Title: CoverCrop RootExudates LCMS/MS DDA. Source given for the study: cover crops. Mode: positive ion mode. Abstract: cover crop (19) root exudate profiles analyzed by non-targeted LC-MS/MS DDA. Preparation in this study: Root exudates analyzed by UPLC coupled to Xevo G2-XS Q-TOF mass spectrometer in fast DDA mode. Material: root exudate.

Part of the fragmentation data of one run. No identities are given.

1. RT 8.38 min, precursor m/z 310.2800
(83.0866,0.147) | (95.0929,0.097) | (151.1180,0.089) | (165.0636,0.114) | (208.1227,0.116)
(228.2296,1.000) | (228.2413,0.645) | (229.2429,0.129) | (269.2093,0.078) | (270.1918,0.113)

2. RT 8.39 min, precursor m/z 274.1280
(113.0496,0.456) | (116.0718,0.445) | (131.0930,1.000) | (147.0829,0.400) | (181.0853,0.345)
(215.0892,0.489) | (216.0882,0.433) | (245.1308,0.733) | (256.2659,0.378) | (258.9118,0.467)

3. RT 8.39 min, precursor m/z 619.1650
(149.0220,1.000) | (149.0308,0.410) | (189.0556,0.095) | (207.0652,0.961) | (208.0696,0.133)
(247.0925,0.116) | (339.0984,0.076) | (355.0838,0.142) | (356.0945,0.105) | (413.1224,0.095)

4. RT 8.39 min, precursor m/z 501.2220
(77.0461,0.185) | (179.0026,0.109) | (247.1433,0.174) | (263.1301,0.172) | (266.9957,0.106)
(270.2097,0.106) | (333.1858,0.112) | (337.1218,0.259) | (337.3219,1.000) | (337.3346,0.191)

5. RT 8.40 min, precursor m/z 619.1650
(149.0237,1.000) | (149.0344,0.167) | (171.0453,0.094) | (189.0579,0.110) | (207.0668,0.968)
(247.0981,0.210) | (339.0907,0.118) | (355.0846,0.179) | (413.1239,0.072) | (561.1443,0.178)

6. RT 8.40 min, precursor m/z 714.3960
(103.0409,0.283) | (174.0360,0.165) | (235.1248,0.108) | (269.1522,0.095) | (270.1723,0.145)
(617.3851,0.098) | (662.3821,0.105) | (698.3936,0.383) | (705.2034,0.098) | (714.4035,1.000)

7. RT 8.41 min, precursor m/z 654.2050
(149.0249,0.185) | (207.0669,1.000) | (265.1065,0.573) | (413.1223,0.279) | (414.1285,0.100)
(471.1680,0.229) | (472.1713,0.125) | (561.1433,0.100) | (619.1853,0.521) | (620.1897,0.106)

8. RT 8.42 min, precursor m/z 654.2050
(149.0215,0.128) | (207.0666,1.000) | (265.1083,0.774) | (266.1089,0.086) | (413.1243,0.256)
(414.1213,0.065) | (471.1689,0.254) | (546.9448,0.061) | (619.1835,0.365) | (620.1845,0.226)

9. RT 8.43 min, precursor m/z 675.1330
(124.0783,0.265) | (207.0585,0.327) | (245.0383,0.690) | (265.1891,0.602) | (367.1142,0.292)
(418.2869,0.628) | (481.9045,1.000) | (520.6661,0.504) | (570.2888,0.354) | (594.7718,0.557)

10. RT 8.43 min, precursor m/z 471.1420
(149.0267,0.442) | (189.0546,1.000) | (207.0607,0.424) | (207.0717,0.314) | (208.0683,0.246)
(297.0392,0.757) | (297.0513,0.440) | (339.0889,0.216) | (355.0815,0.737) | (356.0919,0.222)

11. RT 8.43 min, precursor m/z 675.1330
(245.0447,0.360) | (260.1081,0.616) | (265.1170,0.395) | (285.0915,0.360) | (415.2379,0.430)
(453.1378,1.000) | (558.6151,0.570) | (559.1257,0.639) | (652.7752,0.558) | (662.3356,0.407)

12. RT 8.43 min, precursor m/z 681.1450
(207.0579,0.290) | (229.0579,0.334) | (247.1084,0.442) | (265.0988,0.356) | (265.1109,1.000)
(281.1798,0.360) | (333.1143,0.259) | (399.1985,0.233) | (623.2314,0.410) | (655.8461,0.284)

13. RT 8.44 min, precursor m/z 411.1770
(97.1030,0.558) | (100.1146,0.450) | (189.0552,0.442) | (202.0392,0.414) | (238.1151,0.595)
(337.1515,0.468) | (338.1520,0.674) | (370.1817,0.613) | (371.2572,0.495) | (396.1955,1.000)

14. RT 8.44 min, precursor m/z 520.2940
(133.1048,0.216) | (177.1167,0.178) | (323.1931,0.310) | (336.2520,0.173) | (338.3064,0.216)
(355.2232,0.389) | (431.0020,0.178) | (460.0473,0.370) | (478.1693,0.206) | (520.3015,1.000)

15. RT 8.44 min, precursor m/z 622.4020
(142.9544,0.461) | (356.1378,0.540) | (437.0894,0.487) | (490.2602,0.500) | (550.0343,1.000)
(577.2744,0.421) | (583.0381,0.513) | (600.9851,0.724) | (604.4705,0.763) | (605.3655,0.487)

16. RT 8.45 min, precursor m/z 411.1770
(136.1302,0.426) | (185.1747,0.436) | (197.1052,0.464) | (232.1115,0.701) | (273.1524,0.492)
(328.1545,0.550) | (330.1704,0.919) | (355.1592,1.000) | (371.1115,0.871) | (394.2482,0.483)

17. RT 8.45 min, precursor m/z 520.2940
(113.0566,0.542) | (113.1128,0.500) | (138.0930,0.431) | (252.0989,0.542) | (258.1514,0.431)
(296.1642,0.639) | (336.2162,1.000) | (338.3186,0.966) | (393.2746,0.736) | (502.3539,0.569)

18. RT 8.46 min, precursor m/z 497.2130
(110.0345,0.202) | (123.0437,0.107) | (210.0863,1.000) | (211.0922,0.060) | (309.1332,0.115)
(311.1482,0.094)

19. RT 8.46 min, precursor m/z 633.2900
(103.0691,0.667) | (208.1519,0.458) | (217.1340,0.722) | (302.0801,0.555) | (343.1379,0.694)
(363.0857,0.583) | (446.2139,0.514) | (573.2845,0.764) | (601.8107,1.000) | (617.3618,0.597)

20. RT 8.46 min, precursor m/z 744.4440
(89.0600,0.271) | (105.0702,0.341) | (133.0873,1.000) | (175.0995,0.174) | (177.1149,0.653)
(225.1348,0.178) | (269.1490,0.289) | (269.1637,0.383) | (314.1847,0.189) | (727.4131,0.295)

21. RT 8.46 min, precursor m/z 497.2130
(110.0341,0.229) | (123.0424,0.135) | (210.0872,1.000) | (211.0900,0.112) | (309.1296,0.065)
(311.1482,0.124)

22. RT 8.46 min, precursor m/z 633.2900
(285.1084,0.564) | (397.8048,0.636) | (414.1766,0.709) | (416.1842,0.709) | (442.3758,1.000)
(471.1686,0.672) | (513.2717,0.745) | (587.3300,0.727) | (602.2738,0.672) | (616.2169,0.818)

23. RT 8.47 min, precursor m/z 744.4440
(87.0470,0.261) | (89.0608,0.200) | (133.0891,1.000) | (157.0955,0.224) | (177.1189,0.200)
(265.1635,0.300) | (269.1602,0.379) | (313.1826,0.192) | (727.4365,0.432) | (744.4410,0.475)

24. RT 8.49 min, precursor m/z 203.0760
(91.0574,0.604) | (105.0689,0.817) | (115.0595,0.608) | (117.0704,0.793) | (119.0868,0.661)
(128.0631,0.661) | (129.0706,0.893) | (141.0691,0.606) | (142.0774,1.000) | (145.0640,0.768)

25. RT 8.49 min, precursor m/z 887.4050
(311.1232,0.017) | (311.1326,0.030) | (599.2650,0.353) | (600.2658,0.095) | (887.4039,1.000)

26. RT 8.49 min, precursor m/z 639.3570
(89.0639,0.101) | (105.0740,0.057) | (121.0653,0.079) | (133.0857,0.217) | (147.0851,0.070)
(223.1190,0.066) | (225.1272,0.053) | (269.1535,0.066) | (311.1268,0.526) | (599.2645,1.000)

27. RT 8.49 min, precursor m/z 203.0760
(91.0573,0.334) | (105.0707,0.577) | (105.0771,0.408) | (115.0584,0.221) | (119.0856,0.653)
(141.0679,0.286) | (141.0767,0.235) | (142.0790,1.000) | (145.0643,0.557) | (175.1153,0.292)

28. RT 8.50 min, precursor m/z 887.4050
(311.1346,0.050) | (599.2649,0.343) | (600.2611,0.070) | (600.2935,0.023) | (887.4030,1.000)

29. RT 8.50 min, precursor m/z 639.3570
(89.0595,0.061) | (105.0736,0.066) | (121.0647,0.079) | (133.0822,0.064) | (133.0890,0.137)
(147.0842,0.053) | (311.1272,0.421) | (311.1455,0.061) | (599.2639,1.000) | (639.3585,0.074)

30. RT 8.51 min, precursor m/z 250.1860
(79.0538,0.950) | (81.0742,0.450) | (91.0514,0.417) | (105.0703,0.467) | (140.1454,0.467)
(158.1114,0.492) | (220.1288,0.550) | (234.1309,1.000) | (235.1308,0.980) | (235.1402,0.704)

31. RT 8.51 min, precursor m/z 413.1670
(142.1572,0.169) | (143.1651,0.109) | (161.9658,0.127) | (162.9749,0.113) | (163.9694,0.127)
(163.9779,0.110) | (289.1323,0.288) | (290.1369,1.000) | (291.1323,0.738) | (291.1446,0.158)

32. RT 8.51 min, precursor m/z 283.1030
(77.0435,0.195) | (105.0349,1.000) | (109.1065,0.202) | (114.0947,0.166) | (116.0654,0.177)
(177.0865,0.206) | (255.2612,0.217) | (259.0880,0.177) | (265.1589,0.191) | (266.1969,0.271)

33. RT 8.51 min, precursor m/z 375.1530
(105.0341,0.881) | (109.0995,0.214) | (173.0528,0.190) | (173.0644,0.273) | (175.0410,0.361)
(255.1377,0.349) | (283.1329,1.000) | (284.1428,0.164) | (319.1949,0.364) | (346.2151,0.147)

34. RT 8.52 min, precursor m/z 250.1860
(68.0638,0.209) | (93.0724,0.338) | (107.0865,0.285) | (121.1006,0.241) | (133.0641,0.279)
(135.0808,0.235) | (220.2080,0.264) | (221.1224,0.615) | (235.1362,1.000) | (235.1512,0.367)

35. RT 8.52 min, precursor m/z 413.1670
(119.0840,0.283) | (119.0922,0.401) | (142.1621,0.229) | (161.9760,0.316) | (162.9726,0.281)
(289.1333,0.499) | (290.1339,1.000) | (291.1308,0.890) | (291.1579,0.213) | (297.0481,0.286)

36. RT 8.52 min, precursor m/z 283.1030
(77.0356,0.428) | (83.0886,0.454) | (105.0346,1.000) | (130.0780,0.454) | (185.1187,0.497)
(237.0814,0.591) | (237.1599,0.445) | (251.0886,0.565) | (254.1998,0.420) | (266.1877,0.685)

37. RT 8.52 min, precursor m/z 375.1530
(105.0331,0.837) | (105.0412,0.497) | (109.0995,0.267) | (173.0645,0.187) | (255.1421,0.531)
(266.1277,0.180) | (277.1660,0.265) | (283.1337,1.000) | (284.1364,0.287) | (319.1888,0.182)

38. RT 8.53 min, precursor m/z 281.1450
(119.0833,1.000) | (119.0876,0.532) | (147.1136,0.691) | (147.1243,0.651) | (171.0715,0.373)
(175.1082,0.378) | (175.1225,0.490) | (203.1075,0.495) | (224.1502,0.583) | (225.1541,0.429)

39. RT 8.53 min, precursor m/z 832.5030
(87.0434,0.052) | (105.0693,0.055) | (133.0867,0.166) | (177.1131,0.118) | (219.1253,0.099)
(225.1259,0.084) | (309.1932,0.100) | (772.4722,0.060) | (815.4769,0.323) | (832.5026,1.000)

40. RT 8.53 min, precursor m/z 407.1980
(94.0609,0.201) | (107.0670,0.194) | (194.1123,1.000) | (241.1285,0.131) | (293.1501,0.096)
(293.1629,0.242) | (307.1643,0.114) | (326.3688,0.104) | (343.2797,0.139) | (367.2716,0.093)

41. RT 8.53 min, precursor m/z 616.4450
(59.0502,0.215) | (59.0588,0.127) | (117.0922,1.000) | (175.1339,0.423) | (233.1866,0.439)
(234.1884,0.122) | (312.1346,0.106) | (327.1030,0.224) | (329.1001,0.363) | (604.3514,0.134)

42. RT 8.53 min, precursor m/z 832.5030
(133.0847,0.351) | (165.0832,0.214) | (177.1117,0.145) | (269.1531,0.151) | (557.2609,0.143)
(747.3273,0.195) | (753.1887,0.131) | (815.4717,0.508) | (816.4830,0.156) | (832.5107,1.000)

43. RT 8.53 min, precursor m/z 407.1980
(107.0633,0.099) | (107.0724,0.096) | (161.0996,0.092) | (194.1132,1.000) | (197.1647,0.086)
(199.0957,0.210) | (222.0207,0.086) | (293.1572,0.274) | (326.2338,0.099) | (366.1736,0.099)

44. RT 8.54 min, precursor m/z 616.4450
(59.0513,0.250) | (117.0922,1.000) | (175.1313,0.731) | (176.1345,0.133) | (233.1836,0.165)
(271.1154,0.136) | (327.1057,0.149) | (329.1062,0.282) | (365.0761,0.168) | (417.7141,0.194)

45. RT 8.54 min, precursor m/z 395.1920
(83.0949,0.225) | (144.9391,0.217) | (145.1065,0.223) | (267.1966,0.322) | (281.7120,0.254)
(311.1322,0.286) | (313.1109,0.250) | (313.1451,0.232) | (324.1400,0.350) | (339.1623,1.000)

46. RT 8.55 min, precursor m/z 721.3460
(231.1646,0.021) | (235.1396,0.023) | (424.1425,0.021) | (531.2286,0.022) | (578.8494,0.021)
(643.8115,0.033) | (680.3237,0.036) | (685.1422,0.031) | (686.6876,0.024) | (721.3553,1.000)

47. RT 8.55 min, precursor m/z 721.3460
(225.0769,0.481) | (347.1888,0.728) | (407.8693,0.407) | (489.3213,0.531) | (490.8214,0.543)
(559.8923,0.518) | (565.2991,0.531) | (633.2137,0.457) | (677.0614,1.000) | (681.2272,0.531)

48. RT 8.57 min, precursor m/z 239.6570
(88.0760,0.260) | (102.0916,0.210) | (116.1077,0.077) | (200.2008,1.000)

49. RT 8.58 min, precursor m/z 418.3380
(203.1042,0.147) | (203.1139,0.143) | (219.1742,1.000) | (220.0858,0.067) | (231.1020,0.052)
(235.1450,0.051) | (249.1513,0.050) | (263.1295,0.053) | (277.1424,0.100) | (277.1542,0.055)

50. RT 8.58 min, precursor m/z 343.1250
(105.0335,1.000) | (109.1017,0.180) | (135.1219,0.164) | (159.0440,0.387) | (173.0597,0.855)
(173.1302,0.162) | (177.0932,0.149) | (191.1425,0.222) | (191.1537,0.161) | (219.1373,0.196)

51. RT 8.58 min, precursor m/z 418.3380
(175.1132,0.242) | (203.1057,0.577) | (219.1725,1.000) | (231.1002,0.155) | (235.1382,0.319)
(249.1461,0.095) | (263.1281,0.427) | (264.1304,0.096) | (277.1355,0.208) | (277.1483,0.249)

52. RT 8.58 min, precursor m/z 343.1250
(105.0339,0.869) | (109.1065,0.223) | (149.0991,0.204) | (159.0432,0.301) | (163.1476,0.232)
(173.0600,1.000) | (173.0696,0.421) | (191.1445,0.771) | (219.1342,0.237) | (219.1440,0.280)

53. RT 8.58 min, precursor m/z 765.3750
(316.2399,0.106) | (402.1910,0.201) | (517.1323,0.097) | (659.3035,0.177) | (719.3451,0.078)
(721.3024,0.069) | (725.5563,0.083) | (730.3401,0.142) | (733.0588,0.147) | (765.3640,1.000)

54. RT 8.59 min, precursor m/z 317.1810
(131.0857,0.078) | (145.1033,0.729) | (159.1174,0.448) | (161.1356,0.102) | (173.1355,0.085)
(243.2140,0.242) | (253.2029,0.116) | (271.2070,1.000) | (272.2063,0.212) | (272.2213,0.118)

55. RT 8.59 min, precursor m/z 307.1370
(113.0979,0.393) | (123.0841,1.000) | (168.0969,0.371) | (189.1511,0.562) | (202.1560,0.416)
(225.0854,0.427) | (225.1349,0.427) | (262.1752,0.472) | (264.1845,0.528) | (278.1943,0.393)

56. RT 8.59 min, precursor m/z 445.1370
(264.1490,0.538) | (279.1505,0.433) | (291.1802,0.452) | (362.1663,0.654) | (363.1634,1.000)
(364.1685,0.721) | (369.7638,0.471) | (370.1532,0.462) | (405.1648,0.365) | (427.2025,0.385)

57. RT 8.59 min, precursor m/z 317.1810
(105.0725,0.070) | (145.1021,0.587) | (147.1160,0.103) | (159.1184,0.471) | (227.1781,0.104)
(229.1969,0.070) | (243.2111,0.318) | (244.2117,0.079) | (271.2058,1.000) | (271.2209,0.179)

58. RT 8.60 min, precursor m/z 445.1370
(163.0775,0.295) | (249.1672,0.271) | (254.7938,0.252) | (322.1438,0.258) | (329.2243,0.375)
(363.1624,1.000) | (363.1789,0.610) | (364.1645,0.790) | (405.2537,0.320) | (428.3284,0.277)

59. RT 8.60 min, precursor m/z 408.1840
(99.0435,0.571) | (109.1091,0.686) | (133.0652,0.872) | (155.0659,0.628) | (158.9121,0.900)
(176.1520,0.957) | (243.1199,0.700) | (265.1315,1.000) | (293.0093,0.571) | (327.1624,0.714)

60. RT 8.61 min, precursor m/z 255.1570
(171.0962,0.171) | (171.1068,0.389) | (182.1075,0.179) | (184.1158,0.214) | (185.1200,1.000)
(186.0911,0.164) | (196.1199,0.162) | (200.1073,0.759) | (227.1732,0.196) | (238.1538,0.188)

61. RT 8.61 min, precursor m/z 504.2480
(257.1685,0.172) | (303.1601,1.000) | (304.1676,0.222) | (331.1492,0.147) | (335.1868,0.614)
(363.1732,0.458) | (363.1833,0.795) | (364.1864,0.387) | (367.2078,0.199) | (456.2568,0.140)

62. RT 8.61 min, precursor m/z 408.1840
(121.0650,0.693) | (203.1084,0.967) | (237.1518,0.790) | (243.1496,1.000) | (274.2424,0.693)
(298.7777,0.742) | (322.1279,0.742) | (326.2195,0.709) | (368.1813,0.984) | (391.2638,0.887)

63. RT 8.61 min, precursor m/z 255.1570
(171.1068,0.226) | (184.1150,0.200) | (185.1220,0.684) | (186.0857,0.172) | (186.1022,0.147)
(199.1343,0.263) | (200.1084,1.000) | (214.1259,0.270) | (227.1770,0.212) | (238.1600,0.207)

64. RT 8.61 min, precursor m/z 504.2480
(243.1445,0.090) | (271.1291,0.098) | (303.1561,0.400) | (303.1713,0.126) | (331.1582,0.186)
(335.1884,0.433) | (341.1110,0.107) | (345.1741,0.143) | (363.1830,1.000) | (427.2388,0.084)

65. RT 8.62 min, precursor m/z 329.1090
(105.0321,0.538) | (121.0697,0.107) | (131.0487,0.206) | (135.0817,0.114) | (159.0367,0.155)
(159.0460,1.000) | (160.0524,0.093) | (167.0936,0.083) | (195.1239,0.151) | (241.1234,0.406)

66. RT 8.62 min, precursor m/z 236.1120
(95.0863,0.086) | (107.0839,0.082) | (152.0678,0.099) | (174.1462,0.084) | (207.1054,0.088)
(208.1088,0.097) | (208.1188,0.179) | (221.0993,0.126) | (221.1212,1.000) | (222.1218,0.222)

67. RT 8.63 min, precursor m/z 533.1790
(149.0271,0.104) | (171.0162,0.094) | (207.0667,0.614) | (208.0696,0.090) | (229.0420,0.616)
(229.0532,1.000) | (230.0514,0.228) | (267.1352,0.104) | (400.2156,0.083) | (473.1669,0.105)

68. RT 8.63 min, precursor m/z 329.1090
(77.0387,0.072) | (105.0355,0.769) | (119.0935,0.079) | (131.0492,0.100) | (158.0705,0.061)
(159.0438,1.000) | (167.0853,0.075) | (195.1159,0.059) | (223.1173,0.073) | (241.1249,0.182)

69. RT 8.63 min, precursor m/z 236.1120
(133.1081,0.110) | (147.1204,0.060) | (166.0854,0.087) | (206.0980,0.105) | (206.1078,0.147)
(207.1019,0.106) | (208.1140,0.265) | (220.1149,0.221) | (221.1197,1.000) | (222.1208,0.363)

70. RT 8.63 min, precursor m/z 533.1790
(149.0222,0.097) | (171.0087,0.063) | (207.0632,0.257) | (207.0746,0.059) | (214.1613,0.063)
(229.0477,1.000) | (393.1974,0.044) | (396.2835,0.041) | (417.1083,0.062) | (493.2651,0.083)

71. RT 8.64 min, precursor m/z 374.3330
(102.0907,0.049) | (105.0361,0.040) | (241.1264,0.041) | (307.2172,0.042) | (312.3259,1.000)
(313.3348,0.101) | (317.2111,0.055) | (356.3499,0.048)

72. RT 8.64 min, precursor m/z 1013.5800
(125.1010,0.021) | (177.1195,0.019) | (361.2064,0.020) | (715.2997,0.017) | (804.4266,0.014)
(830.1710,0.017) | (980.5259,0.015) | (990.8234,0.015) | (996.5876,0.020) | (1013.5705,1.000)

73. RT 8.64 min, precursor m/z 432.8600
(98.9833,1.000) | (98.9886,0.422) | (143.0933,0.143) | (185.1438,0.061) | (208.9662,0.107)
(210.9559,0.125) | (233.0842,0.072) | (257.9867,0.088) | (323.2672,0.129) | (415.3058,0.099)

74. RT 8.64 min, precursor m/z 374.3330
(102.0951,0.064) | (105.0427,0.078) | (167.0861,0.050) | (223.1022,0.046) | (269.1256,0.086)
(312.3239,1.000) | (313.3287,0.147) | (356.3529,0.043) | (356.3663,0.047) | (357.3549,0.041)

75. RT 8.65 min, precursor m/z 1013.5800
(352.1911,0.456) | (571.3445,0.438) | (664.3071,0.456) | (755.3019,0.965) | (867.3816,1.000)
(868.3214,0.702) | (938.3589,0.719) | (970.6726,0.509) | (972.3857,0.596) | (985.3084,0.877)

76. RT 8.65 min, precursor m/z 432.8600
(83.0877,0.076) | (98.9849,1.000) | (98.9927,0.171) | (159.1229,0.231) | (252.0582,0.073)
(305.0967,0.075) | (336.3244,0.094) | (339.1718,0.073) | (389.2437,0.069) | (404.3228,0.073)

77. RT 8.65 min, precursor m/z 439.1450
(121.0680,0.598) | (199.1638,1.000) | (221.1618,0.516) | (221.2012,0.567) | (312.1581,0.474)
(326.2015,0.567) | (347.3109,0.443) | (362.2477,0.423) | (398.1969,0.516) | (410.2135,0.536)

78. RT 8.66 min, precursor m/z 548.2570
(229.1475,0.354) | (331.1049,0.667) | (363.1462,0.525) | (369.2402,0.333) | (377.1521,0.374)
(438.2010,0.869) | (440.6897,0.394) | (473.2870,0.374) | (503.2486,1.000) | (503.3668,0.333)

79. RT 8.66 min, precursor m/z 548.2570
(89.0621,0.548) | (131.0714,0.616) | (219.1286,1.000) | (281.1139,0.521) | (363.2316,0.452)
(364.1922,0.562) | (419.3430,0.603) | (441.2967,0.671) | (503.2435,0.589) | (507.2101,0.616)

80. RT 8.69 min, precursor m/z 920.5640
(133.0868,0.100) | (133.1062,0.026) | (177.1096,0.035) | (221.1417,0.077) | (643.1851,0.023)
(903.5305,0.161) | (903.6092,0.026) | (904.5561,0.090) | (905.5144,0.023) | (920.5632,1.000)

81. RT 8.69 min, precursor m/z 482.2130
(114.0873,0.996) | (194.1494,0.436) | (194.1647,0.481) | (293.2591,1.000) | (293.2758,0.398)
(302.7535,0.402) | (311.2770,0.449) | (312.2589,0.372) | (441.1795,0.417) | (447.2662,0.532)

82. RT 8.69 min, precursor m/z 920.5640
(133.0856,0.056) | (177.1045,0.034) | (177.1114,0.100) | (219.1290,0.047) | (221.1354,0.033)
(313.1860,0.035) | (471.1852,0.026) | (903.5416,0.220) | (904.5422,0.179) | (920.5612,1.000)

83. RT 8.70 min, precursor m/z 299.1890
(95.0887,0.115) | (100.0753,1.000) | (118.0910,0.111) | (159.1175,0.083) | (159.1894,0.104)
(159.2022,0.193) | (186.2181,0.099) | (187.2316,0.102) | (206.1748,0.095) | (282.0528,0.118)

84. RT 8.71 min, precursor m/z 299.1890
(100.0734,1.000) | (100.0796,0.969) | (101.0829,0.196) | (158.1921,0.330) | (159.1950,0.196)
(186.2204,0.408) | (187.2285,0.747) | (230.1929,0.180) | (281.0528,0.173) | (282.0590,0.184)

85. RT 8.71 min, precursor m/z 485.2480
(105.0720,1.000) | (121.0654,0.150) | (133.0880,0.200) | (149.1452,0.171) | (332.2130,0.116)
(367.8062,0.174) | (428.2903,0.137) | (444.3105,0.131) | (481.2689,0.111) | (485.2525,0.148)

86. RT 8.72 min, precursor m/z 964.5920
(121.0686,0.051) | (133.0866,0.090) | (177.1166,0.107) | (353.2147,0.055) | (947.5421,0.069)
(947.5735,0.128) | (948.5536,0.059) | (948.5808,0.086) | (952.8900,0.070) | (964.5872,1.000)

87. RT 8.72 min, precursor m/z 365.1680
(121.1034,0.165) | (217.1670,0.187) | (245.1451,0.254) | (245.1592,1.000) | (273.1546,0.311)
(277.1041,0.165) | (324.1949,0.236) | (325.1884,0.217) | (347.1833,0.159) | (348.2576,0.151)

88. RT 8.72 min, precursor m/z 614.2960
(269.1613,1.000) | (289.1760,0.538) | (334.2655,0.554) | (337.2725,0.492) | (362.6585,0.508)
(363.1347,0.677) | (397.1443,0.477) | (500.3675,0.492) | (570.7862,0.570) | (592.2868,0.477)

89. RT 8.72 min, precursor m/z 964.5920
(177.1110,0.071) | (269.1585,0.069) | (309.2095,0.071) | (343.2233,0.152) | (845.4765,0.071)
(922.5701,0.101) | (947.5638,0.114) | (948.5595,0.167) | (948.5953,0.198) | (964.5842,1.000)

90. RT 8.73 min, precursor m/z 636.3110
(105.0798,0.712) | (123.0875,1.000) | (207.0670,0.746) | (391.8100,0.542) | (436.2918,0.559)
(477.2431,0.644) | (554.0534,0.576) | (601.3679,0.593) | (614.3142,0.667) | (614.8095,0.712)

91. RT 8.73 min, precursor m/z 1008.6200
(133.0847,0.128) | (269.1562,0.222) | (310.1858,0.149) | (533.3049,0.131) | (758.3644,0.124)
(772.9592,0.131) | (859.8185,0.149) | (914.1840,0.265) | (949.1633,0.124) | (991.5841,1.000)

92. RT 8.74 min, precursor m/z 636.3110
(89.0641,0.815) | (94.0682,0.667) | (208.0728,0.648) | (229.0492,0.611) | (444.1807,0.722)
(465.2588,1.000) | (496.2839,0.648) | (504.7493,0.667) | (618.4045,0.741) | (620.3275,0.667)

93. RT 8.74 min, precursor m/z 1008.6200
(133.0838,0.050) | (133.0935,0.041) | (175.1051,0.041) | (201.1185,0.037) | (443.3025,0.068)
(683.3842,0.040) | (710.4244,0.040) | (821.2830,0.042) | (1001.8864,0.226) | (1008.6071,1.000)

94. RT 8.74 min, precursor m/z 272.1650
(115.9768,0.603) | (143.0702,0.370) | (173.9360,0.534) | (212.0688,0.493) | (214.1371,0.370)
(226.8387,1.000) | (229.1740,0.438) | (230.1206,0.507) | (230.1434,0.945) | (254.2011,0.630)

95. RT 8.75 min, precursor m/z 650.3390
(325.1913,0.605) | (364.2199,0.578) | (392.2983,0.662) | (401.1852,0.718) | (404.3130,0.732)
(424.1871,1.000) | (507.0148,0.592) | (528.1865,0.915)

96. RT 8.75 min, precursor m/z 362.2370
(142.1593,0.570) | (227.1774,0.444) | (233.1609,0.444) | (244.2154,0.931) | (246.0901,1.000)
(277.1474,0.459) | (281.1479,0.639) | (321.1539,0.556) | (322.1091,0.417) | (336.1670,0.514)

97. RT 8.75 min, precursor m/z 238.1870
(111.0914,0.450) | (114.0195,0.411) | (126.0404,0.559) | (138.1268,0.318) | (183.0557,0.419)
(194.0923,0.318) | (209.1187,1.000) | (210.1391,0.458) | (223.0635,0.400) | (223.1485,0.450)

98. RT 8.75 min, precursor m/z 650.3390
(89.0668,0.642) | (133.0929,0.481) | (354.8085,1.000) | (418.4429,0.543) | (429.1928,0.889)
(430.1897,0.568) | (440.2604,0.580) | (449.2437,0.938) | (570.3505,0.753) | (608.2026,0.617)

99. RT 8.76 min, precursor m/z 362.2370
(67.0591,0.543) | (145.1045,0.679) | (165.1319,0.695) | (186.1217,0.560) | (193.1307,0.950)
(245.0563,0.729) | (267.1477,0.610) | (281.1396,1.000) | (321.2330,0.627) | (344.2567,0.543)

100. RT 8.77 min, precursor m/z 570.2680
(121.0743,0.417) | (177.1193,0.898) | (193.1243,0.417) | (202.1336,0.454) | (451.1805,0.417)
(469.2680,0.454) | (511.3927,0.398) | (526.2779,0.518) | (548.2612,1.000) | (548.7759,0.907)

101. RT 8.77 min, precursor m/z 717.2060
(265.1106,0.057) | (325.1613,0.045) | (357.1688,0.041) | (381.2278,0.051) | (401.2294,0.093)
(526.1489,0.043) | (597.2271,0.055) | (659.4547,0.049) | (688.3440,0.051) | (717.2151,1.000)

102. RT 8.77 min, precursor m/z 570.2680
(89.0623,0.240) | (105.0618,0.166) | (183.0811,0.216) | (307.1540,0.263) | (449.1537,0.203)
(467.1615,0.207) | (491.7042,0.226) | (529.1873,0.166) | (530.2851,0.240) | (570.2679,1.000)

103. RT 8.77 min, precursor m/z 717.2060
(229.0524,0.043) | (235.0626,0.044) | (351.0876,0.067) | (559.7877,0.059) | (559.8279,0.055)
(560.2872,0.048) | (587.9766,0.057) | (618.3225,0.044) | (683.0693,0.060) | (717.2133,1.000)

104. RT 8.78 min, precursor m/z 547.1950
(121.0645,0.041) | (279.1058,0.058) | (327.1439,0.397) | (343.1278,0.064) | (381.1869,0.200)
(381.2041,0.097) | (399.1990,1.000) | (399.2149,0.273) | (400.2038,0.201)

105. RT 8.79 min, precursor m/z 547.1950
(245.1363,0.048) | (297.1261,0.117) | (327.1426,0.715) | (381.1872,0.204) | (381.2073,0.054)
(399.1982,1.000) | (400.2079,0.309) | (431.1348,0.061) | (467.1870,0.056)

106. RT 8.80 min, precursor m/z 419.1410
(173.1440,0.388) | (188.0427,0.443) | (191.9870,0.425) | (205.1258,0.325) | (228.0433,0.325)
(331.1818,0.388) | (337.1139,1.000) | (337.1254,0.551) | (338.1256,0.352) | (378.2120,0.343)

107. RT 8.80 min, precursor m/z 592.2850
(105.0676,1.000) | (132.1011,0.760) | (133.0860,0.773) | (279.0944,0.587) | (323.1406,0.855)
(343.1475,0.827) | (352.7097,0.600) | (477.3833,0.720) | (478.3996,0.880) | (548.2685,0.627)

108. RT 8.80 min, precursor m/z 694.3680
(89.0608,0.065) | (135.0827,0.054) | (177.1119,0.065) | (308.2811,0.062) | (323.1504,0.053)
(324.1639,0.058) | (437.1910,0.044) | (615.2037,0.065) | (678.3358,0.059) | (694.3767,1.000)

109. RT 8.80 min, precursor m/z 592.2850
(89.0608,0.190) | (119.0932,0.217) | (133.0909,0.156) | (137.0602,0.264) | (246.1325,0.352)
(396.3305,0.193) | (525.7673,0.179) | (556.3679,0.224) | (575.3528,0.295) | (592.2903,1.000)

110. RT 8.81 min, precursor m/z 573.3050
(121.0695,0.406) | (121.1047,0.458) | (288.1572,0.493) | (305.1389,0.570) | (397.1991,0.864)
(407.2096,0.510) | (513.2692,0.510) | (532.1487,0.527) | (556.3657,0.475) | (573.2981,1.000)

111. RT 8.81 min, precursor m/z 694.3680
(133.0855,0.071) | (265.1225,0.151) | (372.2358,0.071) | (375.0938,0.078) | (435.2949,0.127)
(558.3132,0.073) | (571.2078,0.075) | (613.9689,0.085) | (649.3469,0.137) | (694.3748,1.000)

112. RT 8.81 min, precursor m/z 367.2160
(119.0904,0.624) | (183.1175,0.389) | (197.0694,0.272) | (221.1406,0.353) | (229.1300,0.411)
(243.1221,0.242) | (263.1095,0.558) | (327.1598,1.000) | (327.1873,0.908) | (327.2050,0.795)

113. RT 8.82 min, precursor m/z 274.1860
(83.0537,0.489) | (105.0704,0.875) | (122.0582,0.713) | (172.0896,0.591) | (175.1136,0.511)
(195.1206,0.818) | (196.1267,1.000) | (214.1310,0.852) | (231.0921,0.480) | (240.0780,0.807)

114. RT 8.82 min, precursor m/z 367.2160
(171.0025,0.136) | (184.0819,0.140) | (184.1315,0.151) | (223.1228,0.116) | (247.1414,0.142)
(275.1292,0.145) | (277.1024,0.113) | (308.2072,0.223) | (327.1563,1.000) | (327.1954,0.593)

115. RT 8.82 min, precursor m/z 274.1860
(105.0713,0.380) | (122.0660,0.620) | (172.1148,0.231) | (175.0776,0.217) | (189.0984,0.290)
(196.1198,1.000) | (213.1216,0.213) | (230.1937,0.226) | (234.1840,0.226) | (259.1382,0.249)

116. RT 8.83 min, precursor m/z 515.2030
(182.0778,0.600) | (205.1562,0.517) | (213.1635,0.567) | (316.1190,0.517) | (331.0580,0.733)
(367.1861,1.000) | (393.2900,1.000) | (395.2406,0.816) | (401.2176,0.716) | (474.2589,0.617)

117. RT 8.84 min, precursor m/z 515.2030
(149.1384,0.227) | (173.0227,0.221) | (180.1410,0.221) | (228.0817,0.286) | (240.1513,0.253)
(240.1662,0.461) | (258.1705,1.000) | (351.1144,0.240) | (364.7992,0.240) | (455.2153,0.416)

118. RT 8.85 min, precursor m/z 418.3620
(268.2997,1.000) | (268.3147,0.164) | (269.3009,0.109) | (269.3157,0.095)
